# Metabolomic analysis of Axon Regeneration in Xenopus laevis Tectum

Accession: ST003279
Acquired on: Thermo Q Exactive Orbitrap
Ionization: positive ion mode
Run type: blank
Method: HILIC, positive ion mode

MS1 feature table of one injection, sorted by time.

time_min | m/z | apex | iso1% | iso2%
0.92 | 499.3944 | 1.3e5 | 26 | -
0.92 | 437.2336 | 1.0e5 | - | -
0.92 | 94.0652 | 9.3e4 | - | -
0.92 | 81.0450 | 9.2e4 | - | -
0.92 | 97.0761 | 7.0e4 | - | -
0.92 | 89.1156 | 6.1e4 | - | -
0.92 | 101.1074 | 5.8e4 | - | -
0.92 | 105.1039 | 4.9e4 | - | -
0.92 | 108.0807 | 4.8e4 | - | -
0.94 | 79.9901 | 2.1e5 | - | -
0.94 | 409.1814 | 5.7e4 | - | -
1.02 | 261.1294 | 4.7e5 | - | -
1.02 | 305.1554 | 4.7e5 | 12 | -
1.02 | 228.2674 | 4.2e5 | - | -
1.02 | 280.0953 | 3.1e5 | - | -
1.02 | 203.1743 | 2.3e5 | - | -
1.02 | 277.1126 | 2.3e5 | - | -
1.02 | 326.3763 | 2.2e5 | 22 | -
1.02 | 195.1217 | 2.2e5 | - | -
1.02 | 144.9814 | 2.1e5 | - | -
1.02 | 242.2829 | 2.1e5 | 16 | -
1.02 | 320.2875 | 1.8e5 | - | -
1.02 | 393.2074 | 1.7e5 | - | -
1.02 | 239.1475 | 1.7e5 | - | -
1.02 | 322.2229 | 1.6e5 | - | -
1.02 | 256.2622 | 1.5e5 | 16 | -
1.02 | 208.1169 | 1.4e5 | - | -
1.02 | 215.1243 | 1.3e5 | - | -
1.02 | 313.3194 | 1.3e5 | - | -
1.02 | 493.3107 | 1.2e5 | - | -
1.02 | 277.1034 | 1.2e5 | - | -
1.02 | 348.3241 | 1.1e5 | 23 | -
1.02 | 160.1324 | 1.1e5 | - | -
1.02 | 366.2901 | 1.1e5 | 25 | -
1.02 | 283.1735 | 1.1e5 | - | -
1.02 | 233.0774 | 1.1e5 | - | -
1.02 | 195.1482 | 1.0e5 | - | -
1.02 | 285.2887 | 1.0e5 | - | -
1.02 | 441.3524 | 1.0e5 | 25 | -
1.02 | 258.2777 | 9.6e4 | - | -
1.02 | 270.3140 | 9.3e4 | - | -
1.02 | 527.2719 | 9.1e4 | - | -
1.02 | 291.2146 | 8.7e4 | - | -
1.02 | 537.3368 | 8.3e4 | - | -
1.02 | 172.1686 | 8.1e4 | - | -
1.02 | 104.9921 | 8.1e4 | - | -
1.02 | 228.2311 | 7.9e4 | - | -
1.02 | 481.2595 | 7.1e4 | 22 | -
1.02 | 254.2828 | 6.4e4 | - | -
1.02 | 90.9767 | 6.4e4 | - | -
1.02 | 148.0960 | 6.2e4 | - | -
1.02 | 165.1378 | 6.1e4 | - | -
1.02 | 169.1691 | 5.2e4 | - | -
1.02 | 285.3243 | 4.9e4 | - | -
1.02 | 172.9788 | 4.6e4 | - | -
1.02 | 212.1998 | 4.6e4 | - | -
1.02 | 319.2808 | 4.5e4 | - | -
1.02 | 242.2464 | 4.5e4 | - | -
1.02 | 284.3166 | 4.4e4 | - | -
1.02 | 276.2674 | 4.3e4 | - | -
1.06 | 273.1658 | 4.2e5 | 12 | -
1.06 | 118.1224 | 4.0e5 | - | -
1.06 | 141.1379 | 3.9e5 | 7 | -
1.06 | 346.3085 | 3.5e5 | 21 | -
1.06 | 132.1014 | 3.5e5 | - | -
1.06 | 118.0859 | 3.3e5 | - | -
1.06 | 130.1585 | 2.7e5 | 7 | -
1.06 | 349.1815 | 2.7e5 | - | -
1.06 | 111.0915 | 2.4e5 | - | -
1.06 | 116.1067 | 2.4e5 | - | -
1.06 | 153.1379 | 2.3e5 | - | -
1.06 | 318.2775 | 2.2e5 | - | -
1.06 | 168.1568 | 2.1e5 | - | -
1.06 | 296.2931 | 1.8e5 | - | -
1.06 | 365.1551 | 1.7e5 | - | -
1.06 | 119.1175 | 1.7e5 | - | -
1.06 | 270.2777 | 1.7e5 | 18 | -
1.06 | 251.1839 | 1.6e5 | - | -
1.06 | 337.1445 | 1.6e5 | - | -
1.06 | 331.2072 | 1.5e5 | - | -
1.06 | 312.2878 | 1.5e5 | 21 | -
1.06 | 314.3035 | 1.5e5 | 17 | -
1.06 | 155.1437 | 1.5e5 | - | -
1.06 | 321.1291 | 1.4e5 | 15 | -
1.06 | 409.1810 | 1.4e5 | - | -
1.06 | 597.3366 | 1.3e5 | 35 | -
1.06 | 313.1968 | 1.3e5 | 14 | -
1.06 | 234.2034 | 1.3e5 | - | -
1.06 | 453.2071 | 1.2e5 | - | -
1.06 | 127.1225 | 1.2e5 | - | -
1.06 | 553.3106 | 1.2e5 | 29 | -
1.06 | 368.4231 | 1.2e5 | 27 | -
1.06 | 212.1482 | 1.2e5 | - | -
1.06 | 91.0542 | 1.2e5 | - | -
1.06 | 587.2714 | 1.1e5 | 27 | 39
1.06 | 631.2976 | 1.1e5 | 41 | 41
1.06 | 122.0961 | 1.0e5 | - | -
1.06 | 129.1381 | 1.0e5 | - | -
1.06 | 338.2589 | 1.0e5 | - | -
1.06 | 641.3629 | 1.0e5 | 37 | -
